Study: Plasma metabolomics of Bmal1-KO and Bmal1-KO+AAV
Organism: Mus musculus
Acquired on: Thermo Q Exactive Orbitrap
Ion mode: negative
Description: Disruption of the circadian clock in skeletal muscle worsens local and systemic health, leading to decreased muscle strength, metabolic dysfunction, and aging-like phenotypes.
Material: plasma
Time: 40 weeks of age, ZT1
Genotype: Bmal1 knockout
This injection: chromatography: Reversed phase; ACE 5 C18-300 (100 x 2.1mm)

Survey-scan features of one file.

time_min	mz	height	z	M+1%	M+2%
1.22	103.003	1.4e6	1	4	1
1.25	155.010	4.5e6	1	5	-
1.25	111.020	2.1e6	1	5	-
1.25	146.983	3.8e6	1	3	33
1.27	197.022	2.5e6	1	8	38
1.27	203.103	8.6e6	1	9	-
1.27	146.082	1.7e6	-	-	-
1.27	187.042	1.0e7	1	8	-
1.27	116.035	8.1e6	1	5	-
1.27	269.087	3.2e6	1	11	-
1.27	186.045	2.6e6	-	-	-
1.27	251.077	2.5e6	1	12	-
1.27	228.048	1.0e6	-	-	-
1.28	217.012	2.2e6	-	-	-
1.28	89.024	8.4e8	1	3	1
1.29	201.038	2.2e7	1	7	-
1.31	87.008	2.7e6	-	-	-
1.32	88.938	1.6e6	-	-	-
1.33	131.046	6.7e6	1	5	-
1.33	88.040	2.2e6	-	-	-
1.33	221.077	1.4e6	-	-	-
1.33	243.059	1.7e6	1	8	-
1.33	224.023	1.4e6	1	9	-
1.33	119.035	7.3e6	1	5	2
1.34	101.024	3.4e6	1	5	-
1.35	145.014	1.5e7	1	6	-
1.35	278.124	1.7e6	1	12	-
1.35	257.028	1.3e6	1	8	-
1.39	174.040	1.3e6	1	8	-
1.39	254.981	1.8e7	1	8	3
1.40	187.109	9.7e5	1	8	-
1.41	133.050	1.1e6	1	6	-
1.41	187.072	2.5e6	1	8	1
1.44	157.012	3.6e6	-	-	-
1.48	215.033	2.6e6	-	-	-
1.49	328.107	1.1e6	1	15	5
1.50	111.020	1.9e7	1	5	-
1.50	148.044	3.0e7	1	5	5
1.50	260.057	2.1e6	1	9	-
1.50	394.128	2.1e6	1	18	5
